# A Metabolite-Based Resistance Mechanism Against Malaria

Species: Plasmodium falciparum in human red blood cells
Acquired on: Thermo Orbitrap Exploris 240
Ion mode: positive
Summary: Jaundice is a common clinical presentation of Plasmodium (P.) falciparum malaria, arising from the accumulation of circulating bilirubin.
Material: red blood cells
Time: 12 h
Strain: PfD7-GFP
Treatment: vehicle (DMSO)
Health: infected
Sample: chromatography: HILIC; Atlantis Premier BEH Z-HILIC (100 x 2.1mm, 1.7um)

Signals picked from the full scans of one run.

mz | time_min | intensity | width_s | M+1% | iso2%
732.731 | 8.47 | 1.4e5 | 3 | - | -
346.862 | 8.47 | 1.4e5 | 5 | - | -
305.156 | 8.47 | 1.1e5 | 13 | - | -
194.115 | 8.47 | 9.2e4 | 4 | - | -
278.875 | 8.47 | 8.3e4 | 5 | - | -
140.068 | 8.47 | 6.5e4 | 3 | - | -
538.798 | 8.48 | 5.0e5 | 5 | - | -
604.788 | 8.48 | 3.6e5 | 4 | - | -
606.785 | 8.48 | 3.2e5 | 5 | - | -
105.042 | 8.48 | 3.0e5 | 9 | - | -
672.775 | 8.48 | 2.5e5 | 4 | - | -
674.772 | 8.48 | 2.5e5 | 4 | - | -
742.760 | 8.48 | 2.3e5 | 4 | - | -
150.932 | 8.48 | 1.8e5 | 6 | - | -
740.763 | 8.48 | 1.7e5 | 5 | - | -
810.747 | 8.48 | 1.6e5 | 3 | - | -
482.836 | 8.48 | 1.3e5 | 6 | - | -
540.795 | 8.48 | 1.3e5 | 4 | - | -
730.734 | 8.48 | 1.3e5 | 6 | - | -
808.750 | 8.48 | 1.2e5 | 4 | - | -
550.824 | 8.48 | 1.1e5 | 5 | - | -
608.782 | 8.48 | 1.1e5 | 4 | - | -
87.044 | 8.48 | 8.1e4 | 10 | - | -
878.734 | 8.48 | 7.7e4 | 6 | - | -
618.811 | 8.48 | 7.3e4 | 5 | - | -
744.757 | 8.48 | 6.8e4 | 4 | - | -
676.770 | 8.48 | 6.4e4 | 4 | - | -
876.736 | 8.48 | 6.2e4 | 4 | - | -
81.031 | 8.48 | 6.1e4 | 10 | - | -
226.936 | 8.48 | 6.1e4 | 7 | - | -
682.804 | 8.50 | 4.8e5 | 6 | 15 | 73
750.791 | 8.50 | 3.5e5 | 6 | - | -
752.788 | 8.50 | 2.3e5 | 6 | - | -
818.779 | 8.50 | 2.2e5 | 6 | 43 | 78
132.003 | 8.50 | 1.5e5 | 7 | - | -
886.766 | 8.50 | 1.2e5 | 5 | - | -
135.003 | 8.50 | 1.2e5 | 7 | - | -
888.763 | 8.50 | 1.0e5 | 6 | - | -
270.977 | 8.50 | 9.2e4 | 6 | - | -
858.786 | 8.50 | 6.3e4 | 4 | - | -
828.807 | 8.51 | 4.5e5 | 6 | 20 | 37
111.091 | 8.51 | 4.1e5 | 4 | - | -
824.792 | 8.51 | 7.7e4 | 4 | - | -
166.086 | 8.51 | 5.9e4 | 4 | - | -
896.795 | 8.53 | 1.7e5 | 6 | 36 | 28
794.814 | 8.53 | 1.2e5 | 5 | 55 | -
833.822 | 8.53 | 1.2e5 | 7 | 52 | -
799.828 | 8.53 | 1.0e5 | 5 | 46 | -
862.801 | 8.53 | 9.3e4 | 6 | 52 | -
349.891 | 8.53 | 6.5e4 | 19 | - | -
65.013 | 8.53 | 6.1e4 | 9 | - | -
838.836 | 8.54 | 5.6e5 | 6 | 12 | -
867.815 | 8.54 | 1.1e5 | 6 | 53 | -
62.988 | 8.54 | 1.0e5 | 6 | - | -
731.841 | 8.54 | 6.1e4 | 6 | - | -
115.123 | 8.56 | 1.4e5 | 12 | - | -
804.843 | 8.56 | 9.9e4 | 5 | - | -
872.830 | 8.56 | 8.8e4 | 6 | - | -
352.245 | 8.56 | 8.1e4 | 11 | - | -
765.835 | 8.56 | 7.5e4 | 6 | - | -
736.855 | 8.56 | 7.0e4 | 5 | - | -
261.130 | 8.57 | 3.5e5 | 15 | 13 | -
320.132 | 8.57 | 1.0e5 | 6 | - | -
217.104 | 8.59 | 3.2e5 | 18 | 11 | -
173.078 | 8.59 | 1.9e5 | 13 | - | -
273.167 | 8.59 | 7.5e4 | 20 | - | -
250.041 | 8.60 | 8.5e4 | 7 | - | -
299.182 | 8.60 | 8.5e4 | 21 | - | -
215.125 | 8.60 | 6.6e4 | 17 | - | -
132.102 | 8.62 | 4.7e5 | 24 | - | -
194.117 | 8.62 | 3.3e5 | 28 | - | -
144.102 | 8.62 | 2.8e5 | 7 | 7 | -
146.165 | 8.62 | 2.5e5 | 18 | 8 | -
514.874 | 8.62 | 8.4e4 | 11 | - | -
582.861 | 8.62 | 6.1e4 | 8 | - | -
446.887 | 8.64 | 1.2e5 | 9 | - | -
378.900 | 8.64 | 1.2e5 | 14 | - | -
436.858 | 8.64 | 6.8e4 | 11 | - | -
504.845 | 8.64 | 6.2e4 | 8 | - | -
310.912 | 8.65 | 8.7e4 | 15 | - | -
368.871 | 8.65 | 6.3e4 | 12 | - | -
242.925 | 8.67 | 2.9e5 | 20 | - | -
88.075 | 8.67 | 2.2e5 | 18 | 5 | -
113.107 | 8.68 | 3.3e5 | 27 | 8 | -
166.086 | 8.70 | 6.9e4 | 20 | - | -
305.148 | 8.71 | 2.4e5 | 10 | 12 | 42
232.896 | 8.71 | 1.3e5 | 15 | - | -
261.144 | 8.73 | 3.6e5 | 6 | 12 | -
117.138 | 8.74 | 6.6e4 | 60 | - | -
115.123 | 8.76 | 3.1e5 | 18 | - | -
143.154 | 8.76 | 7.9e4 | 61 | - | -
158.964 | 8.79 | 9.9e4 | 6 | - | -
187.107 | 8.80 | 4.0e5 | 6 | 9 | -
230.095 | 8.83 | 1.0e5 | 9 | 16 | -
245.106 | 8.83 | 8.0e4 | 11 | - | -
90.055 | 8.85 | 2.5e5 | 95 | - | -
118.086 | 8.87 | 3.8e5 | 24 | - | -
130.159 | 8.87 | 3.1e5 | 12 | - | -
133.073 | 8.87 | 1.2e5 | 3 | - | -
253.121 | 8.87 | 7.2e4 | 10 | - | -
278.123 | 8.88 | 1.1e5 | 14 | 15 | -
176.029 | 8.90 | 2.2e5 | 12 | - | -
277.104 | 8.90 | 6.0e4 | 56 | - | -
133.073 | 8.93 | 2.6e5 | 5 | - | -
86.060 | 8.93 | 8.7e4 | 14 | - | -
176.040 | 8.94 | 5.6e5 | 6 | - | -
114.066 | 8.94 | 3.2e5 | 6 | - | -
88.075 | 8.94 | 2.0e5 | 6 | - | -
247.128 | 8.94 | 1.0e5 | 6 | - | -
406.131 | 8.96 | 2.3e5 | 7 | 16 | -
244.028 | 8.96 | 1.0e5 | 14 | - | -
134.018 | 8.96 | 7.9e4 | 5 | - | -
247.140 | 8.97 | 2.9e5 | 10 | 11 | -
422.105 | 8.97 | 1.5e5 | 7 | 15 | -
384.149 | 8.97 | 9.9e4 | 9 | 17 | -
509.247 | 8.99 | 2.0e5 | 12 | 21 | -
171.149 | 8.99 | 1.9e5 | 8 | - | -
312.015 | 8.99 | 6.5e4 | 14 | - | -
133.073 | 9.00 | 4.1e5 | 3 | 5 | -
136.048 | 9.00 | 3.9e5 | 4 | 6 | -
192.014 | 9.00 | 2.4e5 | 13 | - | -
329.091 | 9.00 | 1.5e5 | 9 | 12 | -
323.083 | 9.00 | 9.7e4 | 10 | - | -
307.110 | 9.02 | 4.1e5 | 10 | 9 | -
438.179 | 9.02 | 3.4e5 | 8 | 11 | -
616.175 | 9.02 | 2.7e5 | 63 | 44 | 10
152.022 | 9.02 | 1.7e5 | 13 | 8 | -
547.266 | 9.02 | 1.7e5 | 7 | - | -
569.248 | 9.02 | 1.1e5 | 8 | 23 | -
432.171 | 9.02 | 9.8e4 | 8 | - | -
460.161 | 9.02 | 8.7e4 | 8 | - | -
249.155 | 9.02 | 8.5e4 | 12 | 15 | -
151.096 | 9.02 | 6.1e4 | 63 | - | -
133.073 | 9.04 | 3.6e5 | 8 | 6 | -
378.177 | 9.04 | 1.1e5 | 12 | - | -
264.143 | 9.04 | 9.9e4 | 7 | - | -
356.196 | 9.04 | 8.9e4 | 10 | - | -
454.153 | 9.04 | 6.4e4 | 9 | - | -
132.081 | 9.05 | 1.6e5 | 8 | - | -
300.201 | 9.05 | 8.4e4 | 59 | 24 | -
166.086 | 9.05 | 7.3e4 | 43 | - | -
400.159 | 9.05 | 7.1e4 | 12 | - | -
114.066 | 9.07 | 4.2e5 | 33 | 6 | -
94.062 | 9.07 | 1.4e5 | 8 | - | -
162.112 | 9.07 | 1.1e5 | 32 | - | -
134.019 | 9.07 | 8.8e4 | 8 | - | -
263.082 | 9.10 | 5.3e5 | 14 | 10 | 5
118.086 | 9.10 | 3.8e5 | 26 | - | -
247.108 | 9.10 | 3.6e5 | 19 | 8 | 5
72.081 | 9.11 | 2.2e5 | 36 | - | -
368.219 | 9.11 | 8.2e4 | 15 | 24 | -
317.145 | 9.11 | 6.4e4 | 6 | 22 | -
194.117 | 9.13 | 2.8e5 | 35 | - | -
180.003 | 9.19 | 2.2e5 | 12 | 7 | 9
126.022 | 9.19 | 1.3e5 | 8 | - | -
164.029 | 9.21 | 4.1e5 | 11 | 4 | -
124.079 | 9.21 | 1.7e5 | 9 | - | -
217.129 | 9.21 | 1.4e5 | 8 | - | -
305.069 | 9.21 | 1.2e5 | 9 | 12 | -
102.055 | 9.21 | 1.1e5 | 10 | - | -
169.986 | 9.21 | 8.3e4 | 9 | - | -
129.066 | 9.22 | 3.6e5 | 10 | 5 | -
300.004 | 9.22 | 6.6e4 | 14 | - | -
139.123 | 9.24 | 2.1e5 | 66 | - | -
156.149 | 9.24 | 5.9e4 | 61 | - | -
217.118 | 9.25 | 3.4e5 | 11 | 10 | -
263.087 | 9.27 | 6.3e4 | 6 | - | -
115.123 | 9.31 | 3.2e5 | 29 | - | -
242.925 | 9.33 | 7.9e4 | 16 | - | -
157.133 | 9.33 | 7.4e4 | 60 | - | -
113.107 | 9.34 | 3.0e5 | 34 | - | -
130.159 | 9.34 | 2.8e5 | 35 | - | -
182.165 | 9.36 | 1.4e5 | 62 | 16 | -
226.951 | 9.37 | 1.1e5 | 16 | - | -
216.922 | 9.37 | 6.8e4 | 15 | - | -
74.097 | 9.39 | 2.9e5 | 4 | - | -
385.128 | 9.41 | 1.2e5 | 9 | 16 | -
284.206 | 9.41 | 6.7e4 | 55 | 15 | -
115.123 | 9.44 | 3.1e5 | 9 | 7 | -
114.091 | 9.44 | 1.1e5 | 60 | - | -
239.148 | 9.45 | 2.0e5 | 72 | - | -
74.098 | 9.47 | 8.9e4 | 6 | - | -
280.187 | 9.48 | 2.9e5 | 16 | - | -
195.122 | 9.48 | 2.1e5 | 65 | - | -
184.180 | 9.48 | 1.7e5 | 61 | - | -
90.976 | 9.48 | 8.9e4 | 6 | - | -
118.086 | 9.50 | 3.6e5 | 9 | - | -
240.180 | 9.50 | 7.6e4 | 53 | - | -
88.075 | 9.51 | 2.2e5 | 37 | - | -
327.129 | 9.51 | 1.5e5 | 11 | 20 | -
247.108 | 9.51 | 1.1e5 | 4 | - | -
299.043 | 9.53 | 4.4e5 | 6 | 9 | -
184.985 | 9.53 | 2.6e5 | 62 | - | -
102.127 | 9.53 | 1.8e5 | 65 | - | -
351.057 | 9.53 | 8.7e4 | 4 | - | -
256.175 | 9.53 | 8.4e4 | 59 | - | -
64.016 | 9.54 | 2.7e5 | 6 | - | -
537.141 | 9.54 | 2.6e5 | 5 | - | -
543.149 | 9.54 | 1.3e5 | 3 | - | -
225.126 | 9.54 | 9.1e4 | 55 | - | -
116.107 | 9.54 | 6.4e4 | 60 | - | -
315.017 | 9.54 | 6.4e4 | 5 | - | -
317.007 | 9.54 | 6.1e4 | 4 | - | -
521.167 | 9.56 | 5.5e5 | 5 | 17 | -
114.066 | 9.56 | 4.5e5 | 41 | - | -
775.239 | 9.56 | 1.5e5 | 4 | - | -
302.114 | 9.56 | 1.5e5 | 8 | - | -
360.004 | 9.56 | 9.5e4 | 4 | - | -
70.065 | 9.56 | 7.9e4 | 76 | - | -
190.126 | 9.56 | 6.4e4 | 111 | - | -
298.162 | 9.56 | 5.9e4 | 3 | - | -
132.102 | 9.58 | 5.1e5 | 53 | - | -
618.234 | 9.58 | 4.0e5 | 7 | 56 | -
172.067 | 9.58 | 3.4e5 | 7 | - | -
748.275 | 9.58 | 3.0e5 | 4 | 48 | -
629.226 | 9.58 | 2.2e5 | 5 | - | -
173.092 | 9.58 | 6.4e4 | 4 | - | -
745.271 | 9.59 | 5.3e5 | 6 | 52 | -
285.167 | 9.59 | 4.7e5 | 18 | - | -
864.319 | 9.59 | 3.4e5 | 14 | 64 | -
81.921 | 9.59 | 3.4e5 | 15 | - | -
856.332 | 9.59 | 2.0e5 | 5 | - | -
86.096 | 9.59 | 1.1e5 | 4 | - | -
119.301 | 9.61 | 1.4e5 | 3 | - | -
191.102 | 9.61 | 1.2e5 | 4 | - | -
239.007 | 9.61 | 1.1e5 | 7 | - | -
336.052 | 9.61 | 8.6e4 | 5 | - | -
410.165 | 9.62 | 3.0e5 | 8 | - | -
88.075 | 9.62 | 2.6e5 | 8 | - | -
239.077 | 9.62 | 2.5e5 | 3 | - | -
537.115 | 9.62 | 1.5e5 | 13 | - | -
865.819 | 9.62 | 1.4e5 | 5 | - | -
521.241 | 9.62 | 1.2e5 | 6 | - | -
74.059 | 9.62 | 1.2e5 | 9 | - | -
768.212 | 9.64 | 5.7e5 | 11 | 52 | -
239.088 | 9.64 | 4.5e5 | 10 | - | -
240.117 | 9.64 | 2.0e5 | 7 | - | -
167.154 | 9.64 | 1.3e5 | 69 | - | -
541.114 | 9.65 | 2.8e5 | 12 | - | -
746.770 | 9.65 | 8.9e4 | 8 | - | -
845.843 | 9.67 | 5.1e5 | 11 | 75 | -
480.212 | 9.67 | 3.3e5 | 10 | - | -
481.195 | 9.67 | 2.7e5 | 12 | - | -
119.301 | 9.67 | 2.7e5 | 8 | - | -
726.290 | 9.67 | 1.9e5 | 10 | - | -
242.098 | 9.68 | 4.0e5 | 8 | - | -
265.102 | 9.68 | 3.5e5 | 15 | - | -
285.138 | 9.68 | 1.9e5 | 18 | - | -
79.590 | 9.68 | 1.8e5 | 8 | - | -
239.675 | 9.68 | 1.6e5 | 10 | - | -
60.027 | 9.68 | 1.2e5 | 7 | - | -
734.779 | 9.70 | 3.7e5 | 11 | 75 | -
760.359 | 9.70 | 3.1e5 | 10 | - | -
152.036 | 9.70 | 2.4e5 | 10 | - | -
243.100 | 9.70 | 1.6e5 | 8 | - | -
83.060 | 9.72 | 2.9e5 | 44 | - | -
99.090 | 9.72 | 2.4e5 | 9 | - | -
131.118 | 9.72 | 2.4e5 | 30 | - | -
221.095 | 9.72 | 2.3e5 | 9 | - | -
237.090 | 9.72 | 1.6e5 | 5 | - | -
759.339 | 9.72 | 1.2e5 | 14 | - | -
99.091 | 9.73 | 4.2e5 | 11 | - | -
531.118 | 9.73 | 3.8e5 | 10 | - | -
503.200 | 9.73 | 3.8e5 | 13 | - | -
312.194 | 9.73 | 3.2e5 | 14 | - | -
286.159 | 9.73 | 2.3e5 | 17 | - | -
732.328 | 9.73 | 2.1e5 | 6 | - | -
734.277 | 9.75 | 5.4e5 | 12 | - | -
740.282 | 9.75 | 4.5e5 | 14 | - | -
539.117 | 9.75 | 3.7e5 | 13 | - | -
258.109 | 9.75 | 3.4e5 | 7 | - | -
865.320 | 9.75 | 2.2e5 | 12 | - | -
521.240 | 9.75 | 2.2e5 | 7 | - | -
292.017 | 9.75 | 1.3e5 | 4 | - | -
735.779 | 9.75 | 1.2e5 | 13 | - | -
755.254 | 9.76 | 5.4e5 | 13 | 45 | -
171.149 | 9.76 | 2.8e5 | 49 | - | -
746.270 | 9.78 | 2.2e5 | 15 | - | -
247.128 | 9.78 | 2.0e5 | 6 | - | -
263.091 | 9.78 | 1.4e5 | 4 | - | -
759.266 | 9.79 | 4.8e5 | 5 | - | -
302.114 | 9.79 | 1.7e5 | 4 | - | -
360.004 | 9.79 | 6.7e4 | 4 | - | -
261.130 | 9.79 | 6.1e4 | 18 | - | -
283.069 | 9.81 | 5.0e5 | 7 | - | -
521.167 | 9.81 | 3.9e5 | 4 | - | -
299.043 | 9.81 | 2.9e5 | 7 | - | -
537.141 | 9.81 | 2.2e5 | 5 | - | -
298.154 | 9.81 | 8.5e4 | 5 | - | -
64.016 | 9.82 | 2.5e5 | 77 | - | -
115.123 | 9.82 | 2.4e5 | 5 | - | -
406.131 | 9.82 | 1.6e5 | 7 | - | -
279.686 | 9.82 | 1.4e5 | 12 | - | -
543.149 | 9.82 | 6.9e4 | 3 | - | -
559.123 | 9.82 | 6.7e4 | 3 | - | -
113.107 | 9.84 | 3.6e5 | 30 | - | -
203.223 | 9.84 | 2.5e5 | 36 | - | -
132.076 | 9.84 | 9.5e4 | 13 | - | -
368.219 | 9.86 | 7.8e4 | 7 | 15 | -
422.105 | 9.86 | 7.6e4 | 7 | - | -
70.065 | 9.86 | 7.0e4 | 44 | - | -
115.123 | 9.87 | 2.8e5 | 5 | - | -
72.081 | 9.87 | 2.0e5 | 4 | - | -
102.127 | 9.87 | 1.6e5 | 10 | - | -
129.102 | 9.87 | 1.5e5 | 45 | - | -
118.086 | 9.89 | 4.3e5 | 13 | - | -
247.108 | 9.89 | 3.3e5 | 15 | 9 | 6
76.039 | 9.89 | 3.0e5 | 18 | - | -
194.117 | 9.89 | 2.8e5 | 15 | - | -
148.079 | 9.89 | 2.4e5 | 4 | - | -
154.134 | 9.90 | 2.1e5 | 13 | - | -
79.021 | 9.90 | 1.6e5 | 282 | - | -
472.239 | 9.93 | 7.3e4 | 9 | 26 | -
245.020 | 9.93 | 6.8e4 | 13 | - | -
115.123 | 9.95 | 2.5e5 | 5 | 10 | -
147.072 | 9.95 | 1.2e5 | 7 | - | -
147.071 | 9.95 | 7.4e4 | 7 | - | -
375.065 | 9.95 | 7.3e4 | 6 | - | -
84.044 | 9.96 | 5.0e5 | 6 | 6 | -
102.127 | 9.96 | 1.6e5 | 6 | - | -
505.160 | 9.96 | 8.4e4 | 10 | 24 | -
162.112 | 9.96 | 6.9e4 | 18 | - | -
262.128 | 9.96 | 5.9e4 | 7 | - | -
385.174 | 9.98 | 4.7e5 | 10 | 14 | -
359.091 | 9.98 | 2.1e5 | 12 | 13 | -
245.993 | 9.98 | 1.2e5 | 12 | - | -
225.126 | 9.99 | 3.7e5 | 11 | - | -
492.125 | 9.99 | 2.2e5 | 7 | 18 | -
514.107 | 9.99 | 2.0e5 | 8 | 19 | -
151.047 | 9.99 | 1.7e5 | 8 | - | -
349.065 | 9.99 | 1.4e5 | 8 | - | -
250.095 | 9.99 | 1.3e5 | 11 | 15 | -
252.144 | 9.99 | 1.2e5 | 12 | - | -
350.062 | 9.99 | 1.2e5 | 10 | - | -
293.084 | 9.99 | 1.0e5 | 7 | - | -
527.141 | 9.99 | 9.5e4 | 11 | 20 | -
496.131 | 9.99 | 9.2e4 | 7 | 44 | -
290.965 | 9.99 | 6.1e4 | 11 | - | -
315.127 | 10.01 | 3.0e5 | 8 | 12 | -
101.071 | 10.01 | 2.2e5 | 8 | - | -
148.073 | 10.01 | 2.1e5 | 8 | - | -
337.109 | 10.01 | 1.9e5 | 9 | - | -
152.031 | 10.01 | 1.9e5 | 8 | - | -
477.161 | 10.01 | 1.9e5 | 7 | 20 | -
346.056 | 10.01 | 1.8e5 | 10 | 9 | -
371.046 | 10.01 | 1.5e5 | 10 | - | -
331.092 | 10.01 | 1.4e5 | 9 | 12 | -
187.030 | 10.01 | 1.3e5 | 8 | - | -
495.134 | 10.01 | 1.1e5 | 8 | - | -
372.044 | 10.01 | 1.1e5 | 10 | - | -
682.158 | 10.01 | 1.0e5 | 7 | 31 | -
167.021 | 10.01 | 9.2e4 | 8 | - | -
293.145 | 10.01 | 8.3e4 | 7 | - | -
373.042 | 10.01 | 6.7e4 | 10 | - | -
530.081 | 10.01 | 6.0e4 | 6 | - | -
207.014 | 10.02 | 3.2e5 | 13 | - | -
499.143 | 10.02 | 9.7e4 | 9 | - | -
186.035 | 10.02 | 9.0e4 | 8 | - | -
234.121 | 10.02 | 8.7e4 | 12 | - | -
375.065 | 10.04 | 7.9e4 | 6 | - | -
88.075 | 10.09 | 2.0e5 | 17 | - | -
192.998 | 10.15 | 2.3e5 | 5 | - | -
194.117 | 10.19 | 3.0e5 | 59 | - | -
252.144 | 10.19 | 7.5e4 | 10 | - | -
347.033 | 10.19 | 7.4e4 | 9 | - | -
116.034 | 10.19 | 6.6e4 | 8 | - | -
485.095 | 10.19 | 6.1e4 | 8 | - | -
331.060 | 10.21 | 1.6e5 | 9 | 8 | -
171.016 | 10.21 | 1.4e5 | 6 | - | -
472.060 | 10.21 | 9.0e4 | 6 | - | -
325.042 | 10.21 | 7.7e4 | 8 | - | -
87.055 | 10.22 | 3.2e5 | 7 | - | -
155.042 | 10.22 | 2.0e5 | 6 | - | -
303.061 | 10.22 | 1.7e5 | 6 | 9 | -
318.025 | 10.22 | 1.7e5 | 7 | - | -
343.015 | 10.22 | 1.0e5 | 9 | - | -
321.033 | 10.22 | 9.8e4 | 7 | - | -
322.031 | 10.22 | 8.9e4 | 7 | - | -
435.114 | 10.22 | 7.0e4 | 6 | - | -
118.086 | 10.24 | 3.9e5 | 54 | - | -
225.126 | 10.24 | 3.3e5 | 8 | 7 | -
284.106 | 10.24 | 1.3e5 | 7 | - | -
277.061 | 10.24 | 1.2e5 | 10 | - | -
700.861 | 10.24 | 1.0e5 | 12 | 62 | -
344.013 | 10.24 | 1.0e5 | 7 | - | -
434.127 | 10.24 | 9.6e4 | 6 | - | -
154.134 | 10.24 | 9.1e4 | 10 | - | -
104.107 | 10.24 | 6.3e4 | 14 | - | -
537.194 | 10.24 | 6.2e4 | 5 | - | -
72.081 | 10.25 | 2.1e5 | 49 | - | -
291.014 | 10.25 | 7.2e4 | 9 | - | -
88.039 | 10.25 | 6.8e4 | 10 | - | -
263.082 | 10.27 | 5.5e5 | 10 | 9 | 6
247.108 | 10.27 | 2.6e5 | 10 | 13 | 7
110.057 | 10.27 | 7.9e4 | 9 | - | -
365.105 | 10.29 | 9.5e4 | 10 | - | -
150.013 | 10.32 | 9.9e4 | 6 | - | -
146.165 | 10.35 | 1.4e5 | 54 | - | -
245.113 | 10.39 | 1.7e5 | 11 | 9 | -
276.155 | 10.42 | 6.9e4 | 10 | - | -
